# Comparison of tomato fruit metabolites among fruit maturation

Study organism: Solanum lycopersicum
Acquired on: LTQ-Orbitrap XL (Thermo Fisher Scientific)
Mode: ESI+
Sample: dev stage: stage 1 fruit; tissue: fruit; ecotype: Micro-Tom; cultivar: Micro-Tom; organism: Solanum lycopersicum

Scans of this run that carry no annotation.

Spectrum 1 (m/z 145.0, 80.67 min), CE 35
Ion m/z            Relative intensity
144.6              999
102.9              1

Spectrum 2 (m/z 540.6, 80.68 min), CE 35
Ion m/z            Relative intensity
534.8              999
327.0              144
522.9              105

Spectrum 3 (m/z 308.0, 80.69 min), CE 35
Ion m/z            Relative intensity
307.7              999
265.7              23
279.8              6

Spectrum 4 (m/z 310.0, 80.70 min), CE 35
Ion m/z            Relative intensity
309.7              999
267.7              30
281.8              6

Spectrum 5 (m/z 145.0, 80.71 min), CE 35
Ion m/z            Relative intensity
144.6              999
89.0               1

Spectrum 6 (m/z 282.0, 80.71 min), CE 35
Ion m/z            Relative intensity
281.8              999

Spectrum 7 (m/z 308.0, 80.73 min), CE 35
Ion m/z            Relative intensity
307.8              999
265.7              29
279.8              6

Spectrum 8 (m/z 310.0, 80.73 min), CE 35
Ion m/z            Relative intensity
309.7              999
267.7              31
281.8              5

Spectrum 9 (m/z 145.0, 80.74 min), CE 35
Ion m/z            Relative intensity
101.0              999

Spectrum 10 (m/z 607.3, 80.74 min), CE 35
Ion m/z            Relative intensity
607.1              999
395.0              5

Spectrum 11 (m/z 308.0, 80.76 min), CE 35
Ion m/z            Relative intensity
307.7              999
265.8              27

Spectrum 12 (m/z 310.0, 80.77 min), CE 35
Ion m/z            Relative intensity
309.7              999
267.8              29

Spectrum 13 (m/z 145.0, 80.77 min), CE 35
Ion m/z            Relative intensity
144.7              999
88.9               1

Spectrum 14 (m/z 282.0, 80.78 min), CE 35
Ion m/z            Relative intensity
281.7              999
240.8              6
263.9              6

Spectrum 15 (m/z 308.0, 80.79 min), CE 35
Ion m/z            Relative intensity
307.8              999
265.8              25
279.8              6

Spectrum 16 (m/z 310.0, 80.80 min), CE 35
Ion m/z            Relative intensity
309.7              999
267.7              28
281.9              5

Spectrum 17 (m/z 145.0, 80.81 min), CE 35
Ion m/z            Relative intensity
144.6              999

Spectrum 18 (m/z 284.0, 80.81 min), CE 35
Ion m/z            Relative intensity
283.8              999

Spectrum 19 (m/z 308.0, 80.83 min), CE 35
Ion m/z            Relative intensity
307.7              999
265.8              32
279.9              5

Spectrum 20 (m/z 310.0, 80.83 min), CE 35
Ion m/z            Relative intensity
309.7              999
267.8              31
281.7              6

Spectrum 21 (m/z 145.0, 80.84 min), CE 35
Ion m/z            Relative intensity
144.7              999

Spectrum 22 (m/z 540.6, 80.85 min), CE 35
Ion m/z            Relative intensity
534.7              999
327.0              172
522.9              111
535.7              70

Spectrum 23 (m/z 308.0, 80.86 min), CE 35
Ion m/z            Relative intensity
307.7              999
265.7              29

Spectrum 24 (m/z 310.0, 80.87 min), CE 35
Ion m/z            Relative intensity
309.7              999
267.7              30
281.8              6

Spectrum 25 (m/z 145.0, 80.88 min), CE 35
Ion m/z            Relative intensity
144.7              999

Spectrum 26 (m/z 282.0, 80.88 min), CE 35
Ion m/z            Relative intensity
281.8              999

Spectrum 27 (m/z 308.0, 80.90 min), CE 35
Ion m/z            Relative intensity
307.7              999
265.7              30

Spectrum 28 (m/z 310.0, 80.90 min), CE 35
Ion m/z            Relative intensity
309.7              999
267.7              31
281.8              6

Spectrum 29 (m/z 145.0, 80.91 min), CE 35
Ion m/z            Relative intensity
144.6              999
135.1              1

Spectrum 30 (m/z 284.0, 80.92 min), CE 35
Ion m/z            Relative intensity
283.7              999
265.9              7

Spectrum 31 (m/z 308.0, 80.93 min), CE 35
Ion m/z            Relative intensity
307.8              999
265.8              30
279.9              6

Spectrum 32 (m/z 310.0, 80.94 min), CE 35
Ion m/z            Relative intensity
309.7              999
267.7              29

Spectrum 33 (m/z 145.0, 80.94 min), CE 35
Ion m/z            Relative intensity
144.6              999
126.8              1

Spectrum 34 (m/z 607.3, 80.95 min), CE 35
Ion m/z            Relative intensity
607.1              999

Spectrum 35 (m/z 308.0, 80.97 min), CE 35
Ion m/z            Relative intensity
307.8              999
265.7              29
279.8              6

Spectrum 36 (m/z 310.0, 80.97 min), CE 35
Ion m/z            Relative intensity
309.7              999
267.6              29
281.7              6

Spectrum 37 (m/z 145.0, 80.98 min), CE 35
Ion m/z            Relative intensity
144.6              999

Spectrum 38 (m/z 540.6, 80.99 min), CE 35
Ion m/z            Relative intensity
534.8              999
327.0              138
522.9              122
535.6              61

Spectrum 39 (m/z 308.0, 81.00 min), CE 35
Ion m/z            Relative intensity
307.7              999
265.8              27

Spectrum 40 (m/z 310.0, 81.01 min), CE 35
Ion m/z            Relative intensity
309.7              999
267.7              33

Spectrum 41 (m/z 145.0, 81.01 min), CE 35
Ion m/z            Relative intensity
144.6              999
126.8              1

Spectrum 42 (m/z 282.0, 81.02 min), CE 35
Ion m/z            Relative intensity
281.7              999

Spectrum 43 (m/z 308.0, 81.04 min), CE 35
Ion m/z            Relative intensity
307.7              999
265.8              31

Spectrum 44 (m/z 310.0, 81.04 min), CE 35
Ion m/z            Relative intensity
309.7              999
267.8              25

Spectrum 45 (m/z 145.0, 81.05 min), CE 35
Ion m/z            Relative intensity
144.6              999

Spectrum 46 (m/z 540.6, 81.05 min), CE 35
Ion m/z            Relative intensity
534.7              999
327.0              160
522.9              117

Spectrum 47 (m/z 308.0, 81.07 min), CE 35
Ion m/z            Relative intensity
307.7              999
265.7              28
279.7              6

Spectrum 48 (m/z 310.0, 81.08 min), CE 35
Ion m/z            Relative intensity
309.7              999
267.7              27

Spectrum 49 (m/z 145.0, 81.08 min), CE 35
Ion m/z            Relative intensity
144.7              999

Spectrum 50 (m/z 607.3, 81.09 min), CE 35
Ion m/z            Relative intensity
607.1              999

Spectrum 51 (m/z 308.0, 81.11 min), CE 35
Ion m/z            Relative intensity
307.8              999
265.7              28

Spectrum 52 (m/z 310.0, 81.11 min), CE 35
Ion m/z            Relative intensity
309.7              999
267.7              29

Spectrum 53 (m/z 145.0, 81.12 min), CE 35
Ion m/z            Relative intensity
144.6              999

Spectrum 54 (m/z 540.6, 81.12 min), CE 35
Ion m/z            Relative intensity
534.8              999
326.9              144
522.9              127

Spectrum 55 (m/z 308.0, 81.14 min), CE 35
Ion m/z            Relative intensity
307.7              999
265.7              30
279.7              6

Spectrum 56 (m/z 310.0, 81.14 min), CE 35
Ion m/z            Relative intensity
309.7              999
267.7              29
281.9              5
268.8              1
292.1              1

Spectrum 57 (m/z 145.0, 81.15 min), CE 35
Ion m/z            Relative intensity
144.6              999

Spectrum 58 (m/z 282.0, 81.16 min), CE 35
Ion m/z            Relative intensity
281.8              999

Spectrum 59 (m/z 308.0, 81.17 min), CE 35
Ion m/z            Relative intensity
307.7              999
265.7              32

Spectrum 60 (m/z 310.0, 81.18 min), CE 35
Ion m/z            Relative intensity
309.7              999
267.7              30
281.8              7
